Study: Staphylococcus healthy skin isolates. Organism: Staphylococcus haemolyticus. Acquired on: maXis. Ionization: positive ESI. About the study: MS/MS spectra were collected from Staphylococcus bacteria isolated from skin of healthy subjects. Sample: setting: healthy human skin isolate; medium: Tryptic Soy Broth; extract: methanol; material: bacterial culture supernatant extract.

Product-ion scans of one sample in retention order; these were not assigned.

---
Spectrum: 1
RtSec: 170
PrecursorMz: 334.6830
productMz: [86.0952, 132.0992, 156.1028, 167.0794, 183.1108, 183.1493, 184.1059, 195.0723, 201.1221, 202.1261, 212.1010, 213.1051, 229.1185, 229.1532, 230.1211, 230.1548, 264.1324, 309.1460, 326.1666]
y: [4, 4, 3, 12, 2, 3, 10, 6, 100, 8, 36, 5, 24, 51, 4, 5, 3, 5, 7]

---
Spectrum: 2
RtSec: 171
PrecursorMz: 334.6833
productMz: [86.0963, 132.1019, 166.0869, 167.0779, 184.0799, 184.1073, 195.0760, 199.1254, 201.1231, 202.1238, 203.1221, 211.1577, 212.1009, 215.1364, 229.1167, 229.1534, 230.1576, 233.1661, 235.1143, 239.1353, 261.1586, 264.1388, 309.1471, 310.1292, 310.1477, 324.6809, 326.1420, 326.1660]
y: [6, 5, 4, 11, 3, 9, 8, 3, 100, 4, 4, 3, 49, 4, 22, 46, 8, 3, 3, 4, 8, 3, 3, 4, 4, 3, 3, 4]

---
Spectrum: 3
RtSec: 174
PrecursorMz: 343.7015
productMz: [86.1008, 104.0503, 116.0704, 120.0832, 164.0812, 173.1194, 178.1296, 183.1462, 197.0949, 211.1444, 213.0846, 214.0920, 214.1283, 218.1357, 225.0918, 229.0804, 229.1526, 230.1143, 230.1544, 241.1927, 243.1349, 253.0933, 254.1646, 256.1196, 274.1534, 278.1573, 294.1465, 311.1798]
y: [5, 5, 50, 10, 6, 5, 6, 9, 9, 10, 9, 5, 35, 7, 7, 6, 100, 14, 9, 6, 11, 14, 5, 6, 5, 10, 6, 9]

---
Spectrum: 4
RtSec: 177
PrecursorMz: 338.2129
productMz: [110.0714, 116.0387, 116.0711, 117.0750, 138.0660, 162.0913, 162.1047, 164.1195, 166.0613, 167.0703, 209.1391, 210.1461, 215.1016, 215.1376, 220.1051, 223.1490, 233.1440, 237.1339, 238.1398, 239.1185, 251.1451, 261.0974, 261.1349, 279.1189, 279.1489, 284.1575, 298.1674, 324.2213]
y: [8, 4, 100, 14, 3, 3, 3, 7, 14, 3, 8, 4, 3, 11, 10, 7, 6, 44, 4, 3, 12, 3, 9, 4, 6, 3, 3, 5]

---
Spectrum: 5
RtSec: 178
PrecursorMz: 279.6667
productMz: [86.0849, 86.0982, 98.0562, 116.0642, 120.0816, 121.0818, 135.1069, 141.0877, 166.0536, 166.0867, 167.0877, 167.1217, 169.1334, 171.1496, 172.1545, 178.0816, 180.1008, 182.1144, 183.1061, 183.1348, 197.1278, 199.1435, 200.1451, 201.1275, 203.1104, 245.1337, 252.2024, 263.1385]
y: [3, 4, 4, 3, 100, 8, 3, 3, 4, 50, 4, 5, 12, 46, 6, 4, 9, 9, 5, 6, 13, 46, 6, 3, 3, 4, 3, 21]

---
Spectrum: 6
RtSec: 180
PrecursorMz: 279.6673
productMz: [86.0961, 98.0577, 103.0549, 120.0802, 121.0841, 126.0511, 131.0484, 144.0824, 149.0609, 161.1068, 166.0635, 166.0876, 167.0941, 167.1152, 169.1325, 171.1448, 180.0767, 182.1150, 183.1246, 187.0609, 195.1173, 197.1286, 199.1407, 200.1269, 200.1471, 218.1196, 263.1370, 267.2009]
y: [3, 3, 3, 100, 13, 3, 3, 4, 7, 3, 8, 79, 3, 8, 14, 26, 3, 3, 4, 3, 3, 8, 35, 4, 8, 3, 16, 3]

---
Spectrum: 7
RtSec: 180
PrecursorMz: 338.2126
productMz: [110.0735, 116.0706, 117.0735, 120.0577, 130.0474, 166.0602, 173.0954, 178.1359, 185.0928, 209.1099, 209.1354, 210.1386, 215.1495, 220.1063, 222.1051, 223.1516, 233.1349, 237.1317, 238.1337, 244.1633, 251.1472, 261.1346, 272.1649, 275.1652, 323.0984, 324.2204]
y: [7, 100, 5, 3, 3, 12, 3, 3, 2, 2, 6, 2, 2, 12, 2, 8, 5, 29, 7, 3, 4, 6, 2, 2, 2, 2]

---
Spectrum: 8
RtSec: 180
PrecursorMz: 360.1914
productMz: [86.0982, 98.0552, 104.0556, 111.0765, 116.0726, 128.1028, 132.1080, 138.0548, 163.1244, 168.1008, 184.1126, 186.1080, 191.1167, 199.1773, 201.1306, 212.1295, 227.1746, 229.1561, 244.1281, 245.1307, 256.1691, 263.1348, 273.0650, 279.0464, 328.1905, 342.1983, 358.2186, 360.1899]
y: [4, 5, 5, 5, 15, 5, 5, 4, 5, 5, 4, 5, 4, 4, 6, 5, 7, 5, 6, 7, 4, 50, 4, 4, 4, 5, 7, 100]

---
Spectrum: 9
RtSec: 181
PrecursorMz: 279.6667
productMz: [103.0577, 116.0719, 120.0799, 121.0783, 132.0981, 166.0800, 167.0903, 167.1113, 169.2173, 171.1513, 171.1976, 172.1453, 182.1181, 183.1304, 195.0944, 197.1093, 199.1453, 201.1422, 229.1422, 231.0462, 234.1110, 236.1689, 244.1540, 252.2007, 262.9641, 263.1408, 264.1464, 278.1180]
y: [10, 9, 100, 12, 17, 55, 13, 15, 15, 31, 11, 13, 11, 32, 18, 10, 58, 13, 11, 9, 12, 11, 15, 13, 9, 63, 13, 16]

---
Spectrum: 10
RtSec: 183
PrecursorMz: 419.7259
productMz: [155.0817, 183.1477, 213.0851, 217.1322, 218.1317, 230.1127, 231.1165, 240.1684, 245.1246, 246.1320, 252.1338, 257.1310, 337.2207, 338.2233, 365.2205, 366.2187, 399.2008]
y: [7, 10, 9, 12, 3, 100, 13, 2, 10, 3, 6, 2, 13, 4, 11, 3, 6]

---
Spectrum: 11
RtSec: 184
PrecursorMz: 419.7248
productMz: [116.0705, 118.0866, 155.0537, 155.0830, 167.1192, 183.1486, 203.1084, 213.0854, 215.1373, 217.1333, 229.1312, 230.1118, 231.1203, 243.1102, 245.0704, 245.1270, 246.1368, 251.1600, 252.1325, 284.1244, 285.2007, 304.1219, 314.1801, 337.2162, 365.2153, 371.1986, 399.2007, 400.1962]
y: [6, 3, 3, 10, 3, 10, 3, 3, 3, 10, 7, 100, 10, 3, 4, 17, 3, 3, 5, 4, 4, 3, 4, 10, 18, 3, 6, 5]

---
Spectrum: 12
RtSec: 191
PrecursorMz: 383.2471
productMz: [86.0975, 115.0860, 147.0784, 169.1337, 170.1386, 183.1446, 185.1651, 186.1624, 197.1298, 200.1399, 209.1011, 211.1456, 213.1591, 216.1481, 227.0731, 227.1003, 228.1076, 228.1247, 229.1583, 244.1287, 245.1324, 251.1386, 259.1680, 281.2156, 308.2272, 310.2104, 326.2478, 338.2005]
y: [8, 3, 7, 21, 3, 8, 37, 3, 9, 4, 3, 7, 32, 3, 4, 15, 4, 3, 5, 100, 13, 4, 3, 3, 3, 6, 7, 4]

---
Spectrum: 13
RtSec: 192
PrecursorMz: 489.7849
productMz: [116.0706, 120.0835, 166.0913, 171.1562, 173.1294, 174.1279, 201.1221, 226.0828, 226.1178, 228.1279, 229.1181, 229.1544, 230.1608, 243.1085, 244.1448, 245.1260, 263.1386, 295.1346, 308.1959, 323.1624, 324.1802, 326.2079, 327.2099, 340.1618, 341.1732, 408.2245, 453.2393, 454.2361]
y: [18, 3, 3, 3, 13, 4, 13, 3, 18, 3, 7, 60, 5, 4, 3, 8, 4, 3, 5, 3, 3, 100, 17, 24, 4, 3, 19, 5]

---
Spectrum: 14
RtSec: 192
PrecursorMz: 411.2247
productMz: [102.0571, 116.0706, 155.0785, 167.0747, 169.1347, 170.1361, 185.1679, 195.0759, 197.1301, 213.0862, 215.1376, 216.1427, 226.1410, 229.1564, 241.0804, 254.1474, 272.1576, 273.1648, 291.6853, 310.2096, 338.1340, 339.1411, 367.2315, 368.2348, 385.2448, 386.2451, 391.1915, 409.2060]
y: [13, 17, 11, 8, 100, 7, 6, 27, 49, 46, 51, 7, 8, 9, 71, 9, 70, 6, 10, 9, 25, 7, 21, 6, 21, 6, 12, 20]

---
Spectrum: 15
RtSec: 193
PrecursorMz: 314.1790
productMz: [86.0807, 86.0985, 120.0764, 132.1037, 133.1004, 166.0611, 187.0757, 188.0826, 197.1097, 197.1340, 201.1233, 213.1546, 217.1286, 229.1566, 239.1106, 245.1310, 246.0996, 246.1342, 255.1552, 255.1777, 261.1703, 267.2028, 270.0679, 274.1522, 284.1093, 286.1727, 300.1087, 305.1395]
y: [28, 33, 27, 23, 23, 20, 20, 27, 35, 33, 23, 20, 100, 22, 24, 69, 24, 22, 18, 36, 18, 19, 22, 56, 23, 40, 24, 17]

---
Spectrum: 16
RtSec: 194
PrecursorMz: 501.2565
productMz: [116.0702, 117.0727, 133.0614, 136.0757, 166.0893, 173.1280, 183.1497, 198.1223, 201.1236, 213.0857, 215.1367, 216.1391, 226.1176, 229.1537, 230.1140, 231.0603, 231.0919, 231.1203, 233.1326, 245.1287, 252.1245, 263.1373, 340.1586, 342.1812, 377.1837, 425.2495, 453.2381, 497.2668]
y: [91, 27, 21, 24, 10, 65, 14, 10, 13, 15, 100, 9, 20, 33, 97, 10, 11, 17, 17, 10, 10, 15, 31, 11, 14, 14, 19, 11]

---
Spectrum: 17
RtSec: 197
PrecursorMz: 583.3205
productMz: [116.0691, 120.0781, 147.0794, 183.1479, 185.1661, 197.1267, 207.1069, 209.0888, 211.1385, 215.1362, 219.1403, 229.1542, 230.1129, 230.1535, 244.1277, 245.1137, 247.1267, 256.1211, 263.1366, 287.1437, 310.1580, 326.2084, 334.1797, 440.2557, 460.1902, 461.2899, 580.3172, 581.3049]
y: [87, 17, 16, 40, 13, 18, 14, 15, 14, 28, 19, 100, 14, 13, 24, 38, 21, 13, 40, 14, 17, 21, 13, 24, 14, 15, 19, 17]

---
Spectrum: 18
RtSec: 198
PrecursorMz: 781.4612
productMz: [183.1441, 184.1497, 187.1067, 212.1077, 215.1300, 229.1094, 229.1531, 230.1167, 230.1530, 244.1258, 244.1609, 245.1288, 265.1279, 284.1261, 300.1630, 326.1718, 326.2027, 337.2351, 341.1905, 342.1641, 360.1848, 440.2434, 514.2708, 530.2991, 560.2531, 778.4000, 779.4149, 781.4639]
y: [27, 16, 16, 17, 15, 19, 100, 28, 36, 72, 20, 41, 22, 23, 18, 29, 21, 15, 19, 17, 18, 21, 22, 28, 19, 19, 18, 32]

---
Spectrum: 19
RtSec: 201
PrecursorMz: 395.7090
productMz: [86.0983, 116.0735, 118.0835, 120.0810, 132.0990, 136.0750, 178.1320, 183.0898, 183.1458, 197.1284, 209.1353, 211.1469, 217.1338, 229.0914, 229.1551, 233.1302, 237.1292, 244.1260, 245.1246, 247.1180, 261.1230, 318.1474, 371.2110, 383.2167, 384.2259, 393.1934, 394.1546, 394.1823]
y: [36, 16, 10, 20, 10, 16, 8, 14, 8, 8, 9, 9, 43, 9, 100, 13, 9, 8, 44, 8, 46, 8, 10, 9, 8, 18, 14, 11]

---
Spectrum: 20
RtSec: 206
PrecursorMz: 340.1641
productMz: [94.0142, 103.0972, 110.0739, 125.0733, 169.0941, 170.0855, 178.0921, 182.0964, 183.1491, 188.0696, 195.1751, 198.0914, 217.1082, 219.1017, 229.1570, 234.1235, 235.1281, 240.0750, 245.1233, 282.1248, 294.2025, 321.1771, 325.0406, 331.1708, 334.1692, 338.0699, 338.1843, 340.1640]
y: [14, 12, 16, 12, 13, 11, 13, 13, 13, 12, 13, 11, 18, 13, 14, 100, 18, 13, 10, 11, 14, 12, 12, 12, 11, 15, 12, 85]

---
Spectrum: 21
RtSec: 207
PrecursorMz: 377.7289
productMz: [102.0570, 116.0654, 118.0870, 162.1282, 169.1289, 184.0780, 195.1441, 197.0973, 198.0969, 206.0847, 207.1125, 215.1047, 215.1338, 225.1693, 229.1524, 230.1548, 235.1351, 248.1343, 261.1205, 263.1302, 265.1690, 282.1871, 284.1252, 290.1400, 296.2127, 342.2179, 354.1397, 377.7258]
y: [15, 11, 14, 10, 14, 10, 9, 12, 9, 10, 11, 9, 11, 15, 100, 9, 10, 17, 9, 17, 13, 33, 20, 12, 16, 11, 10, 11]

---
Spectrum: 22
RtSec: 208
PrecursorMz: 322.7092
productMz: [86.0995, 114.0886, 116.0363, 116.0718, 149.0943, 149.1146, 178.0987, 178.1347, 179.1408, 180.0724, 190.0957, 204.0475, 218.0888, 220.1436, 229.1426, 231.1134, 246.1910, 248.1431, 261.1577, 275.7530, 286.0176, 289.1238, 291.2044, 291.2296, 295.0855, 302.1904, 303.1962, 319.2072]
y: [14, 12, 15, 97, 12, 17, 10, 100, 12, 6, 33, 12, 9, 7, 9, 13, 17, 7, 5, 3, 12, 16, 16, 19, 7, 6, 11, 72]

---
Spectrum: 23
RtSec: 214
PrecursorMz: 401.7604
productMz: [116.0707, 117.0784, 136.0770, 166.0641, 183.1437, 184.0492, 211.1394, 221.1112, 223.1425, 223.1550, 229.1536, 230.1583, 231.1744, 234.1046, 234.1267, 235.1313, 249.0957, 251.1493, 255.1539, 279.1435, 284.1987, 324.2012, 364.1822, 364.2331, 365.2379, 376.1952, 377.1871, 387.0998]
y: [11, 3, 2, 3, 3, 2, 3, 3, 3, 3, 100, 13, 2, 4, 8, 5, 7, 23, 3, 2, 2, 3, 4, 10, 7, 18, 3, 3]

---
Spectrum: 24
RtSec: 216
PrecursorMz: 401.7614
productMz: [116.0662, 142.0697, 183.1247, 183.1525, 190.1352, 203.0962, 211.1471, 219.1529, 221.1049, 229.1516, 230.1446, 233.1396, 234.1071, 245.1318, 249.0971, 251.1496, 261.1294, 292.1230, 311.2264, 323.1912, 325.2321, 326.2153, 362.1516, 362.1821, 364.2336, 391.1290, 392.0902, 394.2027]
y: [51, 20, 15, 32, 16, 16, 48, 20, 42, 75, 23, 21, 26, 25, 18, 72, 20, 21, 18, 17, 20, 21, 23, 100, 26, 16, 22, 26]

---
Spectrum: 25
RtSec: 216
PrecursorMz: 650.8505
productMz: [116.0693, 169.1328, 173.1301, 183.1512, 197.1275, 201.1216, 211.1288, 217.1364, 218.1303, 227.1034, 229.1516, 230.1131, 231.1124, 235.1501, 244.1264, 245.1162, 261.1282, 300.1900, 310.2092, 328.2282, 337.2228, 360.1818, 365.2151, 423.2847, 440.2435, 463.2367, 594.3260, 649.3375]
y: [13, 6, 10, 8, 7, 9, 7, 9, 6, 7, 26, 100, 16, 6, 34, 15, 8, 12, 9, 7, 8, 8, 6, 7, 7, 7, 13, 6]

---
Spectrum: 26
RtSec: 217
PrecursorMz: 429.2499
productMz: [132.0902, 158.0754, 171.0909, 173.1346, 174.0576, 182.0761, 183.1497, 202.0529, 210.1217, 215.1450, 227.1511, 229.1532, 230.1567, 242.1721, 247.1245, 271.1042, 272.1185, 284.1762, 296.1652, 298.1751, 299.0674, 299.1047, 300.1089, 316.1570, 317.1616, 412.1966, 413.1364, 429.2473]
y: [6, 10, 13, 13, 24, 6, 7, 15, 6, 7, 12, 90, 9, 6, 6, 13, 7, 8, 6, 35, 8, 41, 6, 10, 6, 7, 5, 100]

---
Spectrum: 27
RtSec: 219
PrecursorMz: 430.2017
productMz: [102.0564, 106.0506, 116.0727, 148.0573, 174.0639, 180.1017, 199.1072, 209.0974, 215.1321, 216.1222, 227.1039, 228.0806, 229.1019, 229.1534, 231.1552, 247.1171, 248.1283, 251.1459, 270.1825, 285.1449, 299.1318, 299.1681, 316.1186, 325.1856, 326.2122, 327.1741, 372.2268, 430.2050]
y: [28, 20, 40, 31, 18, 38, 35, 20, 30, 20, 44, 20, 27, 100, 26, 36, 23, 20, 25, 22, 25, 28, 19, 30, 23, 39, 19, 91]

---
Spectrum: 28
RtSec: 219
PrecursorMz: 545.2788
productMz: [116.0702, 117.0790, 183.1468, 189.0902, 211.1059, 212.1115, 217.1352, 228.1341, 229.0953, 229.1545, 230.1205, 230.1617, 233.1260, 244.0950, 244.1283, 245.1183, 247.1295, 261.1248, 277.1269, 325.1504, 326.1232, 326.2019, 343.1628, 376.1800, 428.2025, 453.2017, 454.1906, 489.2648]
y: [100, 8, 14, 9, 36, 11, 9, 8, 9, 98, 19, 9, 12, 10, 14, 15, 10, 15, 8, 11, 8, 20, 10, 11, 13, 18, 12, 9]

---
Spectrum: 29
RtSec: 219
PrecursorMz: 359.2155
productMz: [86.0917, 116.0773, 133.0631, 164.0480, 165.9751, 166.0604, 174.0512, 183.0933, 190.1112, 212.1734, 227.1132, 227.1768, 229.1570, 230.1451, 233.1301, 241.1069, 244.1192, 251.1211, 251.1514, 254.1101, 258.1169, 259.1604, 261.1380, 279.1445, 280.1401, 319.1962, 343.0130, 345.1666]
y: [19, 33, 22, 47, 21, 54, 20, 18, 24, 15, 28, 21, 98, 19, 29, 15, 15, 17, 60, 19, 18, 21, 30, 100, 20, 16, 15, 30]

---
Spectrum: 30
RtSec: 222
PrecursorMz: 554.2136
productMz: [116.0679, 183.1486, 198.1193, 200.1435, 201.1259, 204.1053, 211.1137, 211.1471, 213.0885, 225.0855, 229.1553, 230.1154, 233.1176, 235.1246, 244.1243, 245.1140, 249.1284, 254.1136, 282.1788, 326.2088, 327.2083, 360.1934, 366.2123, 407.1632, 535.2631, 537.2877, 552.3704, 554.2066]
y: [9, 5, 5, 9, 5, 5, 5, 8, 6, 5, 32, 11, 5, 5, 5, 100, 5, 5, 6, 24, 11, 5, 6, 14, 6, 6, 17, 8]

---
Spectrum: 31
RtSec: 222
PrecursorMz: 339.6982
productMz: [86.0983, 116.0713, 129.1057, 132.0998, 166.0106, 166.0917, 168.0866, 185.1108, 195.0922, 197.1121, 212.1174, 213.1210, 217.1283, 223.0866, 229.1266, 229.1499, 232.1339, 238.1228, 240.1115, 241.1110, 247.0850, 280.1781, 290.1745, 295.0985, 322.1989, 325.1579, 325.2010, 326.2018]
y: [15, 100, 4, 5, 4, 4, 6, 19, 8, 8, 57, 16, 5, 9, 6, 4, 4, 5, 5, 4, 4, 13, 4, 4, 5, 4, 23, 8]

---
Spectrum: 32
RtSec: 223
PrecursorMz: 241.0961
productMz: [94.0716, 192.0584, 196.0540, 211.0280, 211.0837, 212.0968, 223.0877, 224.0720, 224.0881, 241.0936]
y: [6, 4, 9, 7, 19, 13, 13, 6, 8, 100]

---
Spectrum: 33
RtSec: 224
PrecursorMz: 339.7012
productMz: [86.0995, 116.0461, 116.0716, 117.0759, 143.1164, 155.0344, 156.0772, 183.1398, 185.1096, 186.1083, 195.0300, 195.0925, 197.1124, 209.0965, 210.1019, 212.0722, 212.1186, 213.1152, 219.0624, 223.0854, 240.1068, 244.1466, 276.1481, 292.1827, 320.0513, 325.1587, 325.1989, 338.2000]
y: [7, 10, 100, 8, 7, 8, 5, 6, 9, 6, 6, 10, 7, 6, 6, 17, 90, 18, 8, 16, 7, 6, 6, 6, 6, 7, 35, 10]

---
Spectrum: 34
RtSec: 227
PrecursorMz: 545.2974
productMz: [93.0400, 95.8609, 116.0719, 173.1252, 183.1462, 201.1207, 211.0891, 217.1319, 229.1542, 230.1636, 231.1364, 233.1402, 235.1423, 244.1324, 245.1250, 255.1326, 263.1275, 264.1448, 300.1911, 301.1927, 326.2054, 376.1941, 383.2193, 384.2244, 401.2146, 463.2590, 530.2916, 535.2811]
y: [10, 10, 41, 41, 13, 30, 12, 27, 100, 10, 12, 17, 11, 10, 26, 13, 10, 10, 60, 15, 11, 12, 35, 13, 10, 23, 15, 11]

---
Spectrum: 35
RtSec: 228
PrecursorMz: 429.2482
productMz: [116.0679, 157.0777, 158.0813, 166.0287, 171.0942, 195.0938, 210.1287, 213.1525, 215.1412, 217.0963, 227.1518, 228.1136, 228.1587, 229.1573, 271.1199, 278.0679, 284.1769, 295.1478, 298.1368, 298.1748, 299.1726, 316.1678, 317.1660, 355.8092, 356.1483, 364.0813, 427.2657, 429.2501]
y: [3, 6, 16, 3, 24, 3, 4, 4, 7, 4, 35, 3, 10, 4, 4, 4, 4, 4, 5, 41, 11, 18, 4, 3, 4, 3, 4, 100]

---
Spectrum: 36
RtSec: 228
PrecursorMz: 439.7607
productMz: [86.0961, 116.0732, 118.0814, 136.0770, 174.0607, 178.0878, 182.0627, 197.1180, 199.1070, 199.1378, 201.1310, 208.1435, 211.1431, 212.1042, 217.1324, 229.1495, 230.1622, 231.1545, 233.1743, 244.1301, 250.1137, 255.1632, 257.1489, 272.0897, 281.1052, 299.1637, 326.1724, 395.2731]
y: [45, 40, 24, 22, 25, 20, 18, 25, 28, 22, 19, 19, 35, 19, 20, 100, 19, 19, 22, 38, 23, 24, 22, 23, 21, 19, 21, 43]

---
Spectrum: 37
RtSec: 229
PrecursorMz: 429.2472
productMz: [111.0446, 116.0734, 132.0824, 140.1107, 169.1357, 171.0905, 196.0802, 199.1430, 213.1161, 215.1129, 215.1398, 216.1417, 227.1464, 229.1535, 237.1082, 238.9862, 244.1192, 284.1773, 288.1286, 298.1778, 299.1954, 316.1582, 323.1580, 335.7132, 337.0601, 420.1468, 427.2136, 429.2498]
y: [11, 33, 15, 11, 12, 22, 14, 12, 12, 13, 40, 24, 22, 31, 11, 11, 12, 15, 14, 44, 11, 31, 12, 13, 11, 12, 13, 100]

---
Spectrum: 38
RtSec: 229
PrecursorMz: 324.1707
productMz: [163.0799, 164.0813, 165.1413, 169.1248, 185.0785, 185.1640, 199.0860, 200.0950, 212.0938, 220.1032, 220.1455, 221.1449, 222.1069, 244.1194, 249.1525, 255.1219, 258.1565, 259.1848, 267.2573, 277.1729, 278.1706, 291.2170, 293.0972, 294.1231, 300.1638, 307.1586, 322.1508]
y: [61, 59, 41, 33, 40, 34, 72, 33, 23, 66, 100, 15, 21, 54, 52, 36, 29, 26, 55, 29, 43, 35, 41, 27, 29, 48, 29]

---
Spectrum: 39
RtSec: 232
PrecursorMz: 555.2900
productMz: [116.0734, 120.0797, 195.1086, 200.1358, 201.1288, 211.1423, 215.1333, 217.1319, 219.1483, 228.1042, 229.1515, 230.1131, 236.1382, 244.1280, 245.1145, 245.1366, 264.1091, 264.1339, 308.1958, 322.1590, 326.1668, 326.2051, 360.1898, 375.1254, 426.2632, 552.2448, 553.3084, 553.3355]
y: [39, 33, 30, 30, 25, 36, 75, 27, 21, 35, 66, 50, 93, 43, 26, 24, 34, 100, 23, 24, 21, 57, 38, 22, 23, 36, 31, 33]

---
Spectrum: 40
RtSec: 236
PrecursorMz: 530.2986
productMz: [98.0645, 104.0380, 116.0683, 127.0882, 141.1074, 195.1029, 197.0915, 213.1624, 215.1410, 217.1331, 225.1241, 226.1570, 229.1586, 254.0700, 255.0922, 255.1146, 267.0712, 272.1677, 284.1241, 302.1462, 326.2083, 371.2090, 380.1585, 399.2124, 432.1931, 527.2908, 528.3015, 530.2990]
y: [19, 20, 18, 19, 22, 24, 19, 41, 23, 24, 22, 22, 95, 18, 34, 20, 27, 22, 19, 24, 47, 26, 18, 20, 20, 28, 18, 100]

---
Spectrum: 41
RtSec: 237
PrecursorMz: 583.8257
productMz: [114.0899, 116.0718, 120.0852, 199.1112, 213.1604, 214.1508, 217.1291, 227.1008, 229.1541, 230.1060, 233.1549, 241.1523, 243.1386, 244.1331, 245.1244, 263.1408, 278.1827, 314.2019, 338.2129, 342.1791, 344.1804, 345.1856, 360.1664, 360.1941, 427.2483, 455.2480, 472.2855, 555.3258]
y: [7, 19, 8, 7, 13, 6, 7, 34, 8, 9, 8, 26, 11, 15, 23, 16, 6, 7, 10, 15, 100, 18, 12, 10, 9, 9, 12, 13]

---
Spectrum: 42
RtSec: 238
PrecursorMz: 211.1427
productMz: [138.1286, 155.1522, 171.0660, 183.1520, 211.1410]
y: [11, 7, 3, 7, 100]

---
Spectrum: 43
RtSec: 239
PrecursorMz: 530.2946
productMz: [91.0541, 116.0714, 120.0722, 148.0597, 164.0704, 213.1279, 227.1103, 229.1538, 230.1623, 231.1608, 232.1635, 255.1070, 256.1119, 273.1263, 283.1091, 288.2075, 314.1835, 324.1225, 325.0955, 342.1800, 344.1292, 344.1622, 346.1762, 376.2186, 385.2387, 432.1537, 528.2699, 530.2932]
y: [10, 9, 11, 9, 22, 14, 9, 100, 12, 9, 8, 9, 14, 8, 9, 8, 8, 9, 12, 8, 9, 10, 9, 8, 17, 8, 8, 39]

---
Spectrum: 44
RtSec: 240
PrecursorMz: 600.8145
productMz: [86.0993, 87.0973, 132.0939, 169.1319, 183.1406, 217.1445, 227.0982, 229.0745, 229.1553, 230.1518, 243.1161, 245.1274, 245.1653, 275.1649, 279.1693, 295.1430, 321.2105, 325.1913, 329.1710, 333.1932, 347.2225, 383.0528, 383.2315, 411.2046, 411.2326, 412.1969, 547.2351, 582.3121]
y: [14, 15, 13, 15, 21, 13, 14, 20, 100, 25, 15, 16, 13, 14, 15, 16, 14, 17, 13, 14, 15, 15, 39, 14, 18, 13, 15, 13]

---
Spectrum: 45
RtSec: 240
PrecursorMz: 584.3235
productMz: [101.0755, 116.0683, 164.0500, 183.0793, 183.1459, 184.1205, 185.1605, 195.1172, 204.1378, 217.1164, 223.1083, 224.1076, 227.0976, 231.1261, 244.1336, 246.0969, 246.1250, 253.1323, 259.1258, 263.1413, 325.1862, 326.2082, 327.1966, 344.1824, 356.1669, 360.1785, 381.1983, 584.3312]
y: [30, 100, 27, 26, 52, 27, 24, 30, 25, 33, 29, 28, 38, 60, 23, 24, 38, 27, 29, 45, 46, 72, 23, 38, 48, 30, 24, 54]

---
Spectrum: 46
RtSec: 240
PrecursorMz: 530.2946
productMz: [116.0692, 126.0962, 129.0663, 167.0709, 172.0771, 175.0731, 181.0935, 183.1410, 199.0649, 200.0889, 206.0394, 215.1466, 226.1252, 229.1533, 230.1263, 237.0786, 244.1362, 247.1642, 261.1276, 263.0498, 265.0616, 269.1089, 380.1353, 395.1888, 418.2424, 469.2563, 528.2210, 530.2921]
y: [17, 14, 12, 18, 14, 21, 17, 16, 12, 21, 13, 19, 19, 100, 14, 15, 13, 13, 17, 14, 19, 13, 27, 17, 13, 13, 12, 43]

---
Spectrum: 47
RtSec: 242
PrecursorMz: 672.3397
productMz: [115.0930, 147.0753, 178.0786, 183.1467, 197.1319, 201.1076, 211.1413, 223.1815, 229.1541, 245.1045, 252.0556, 286.1138, 319.0494, 319.1339, 326.1731, 326.2077, 327.2035, 344.1740, 347.1267, 365.2182, 370.2180, 444.1933, 461.2969, 513.2822, 557.2259, 557.2645, 654.3258, 655.3516]
y: [24, 17, 19, 93, 30, 19, 69, 18, 66, 40, 76, 26, 18, 49, 25, 100, 36, 31, 35, 22, 19, 20, 18, 19, 18, 42, 29, 20]

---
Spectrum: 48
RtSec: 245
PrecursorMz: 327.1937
productMz: [95.0858, 116.0720, 169.1379, 183.0809, 185.1662, 196.1103, 197.1338, 213.0620, 213.0918, 213.1499, 213.1640, 214.1359, 222.1689, 229.1599, 239.0996, 244.0881, 244.1302, 244.2029, 256.1568, 281.1838, 283.1917, 285.2803, 291.2061, 302.1190, 309.2236, 310.1358]
y: [22, 100, 19, 24, 60, 14, 31, 10, 18, 15, 17, 22, 21, 18, 16, 14, 32, 5, 26, 11, 23, 28, 11, 25, 22, 17]

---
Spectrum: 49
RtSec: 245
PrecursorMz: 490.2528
productMz: [116.0734, 163.1153, 192.1052, 197.1248, 199.1335, 213.0885, 221.0606, 229.1547, 230.1589, 246.1148, 281.1416, 320.2041, 342.1885, 348.0999, 355.2419, 358.1553, 359.1614, 360.1664, 366.7085, 369.1986, 375.1806, 376.1904, 395.1662, 422.2400, 472.2393, 472.2690, 478.2531, 490.2547]
y: [3, 3, 3, 4, 3, 3, 4, 100, 19, 4, 3, 4, 4, 3, 3, 3, 13, 6, 3, 3, 3, 3, 3, 4, 3, 3, 3, 11]

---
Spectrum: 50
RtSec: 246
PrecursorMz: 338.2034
productMz: [93.0370, 110.0624, 116.0743, 121.0819, 123.0542, 138.0620, 143.0758, 152.0533, 159.1154, 171.0906, 177.1218, 179.1044, 198.0830, 199.0767, 208.1175, 244.1269, 247.1176, 247.1637, 259.1580, 266.0541, 274.1799, 277.1546, 282.1422, 292.1889, 293.1170, 322.1509, 327.1419, 338.1990]
y: [12, 8, 10, 9, 10, 8, 8, 6, 9, 14, 7, 8, 11, 8, 7, 15, 6, 7, 8, 9, 7, 7, 9, 33, 10, 12, 14, 100]

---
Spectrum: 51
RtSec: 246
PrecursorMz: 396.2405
productMz: [116.0402, 150.1007, 156.0697, 183.1221, 183.1510, 184.1400, 185.1026, 197.1260, 212.1157, 213.1279, 223.0905, 223.1462, 224.0953, 229.1531, 230.1466, 236.0981, 253.0727, 266.0919, 267.1753, 280.1375, 280.1837, 281.1862, 285.2081, 298.1261, 319.1554, 325.2169, 351.1355, 353.2037]
y: [7, 7, 6, 6, 6, 7, 11, 5, 25, 10, 6, 6, 5, 100, 14, 5, 6, 5, 6, 7, 9, 7, 5, 5, 5, 10, 7, 13]
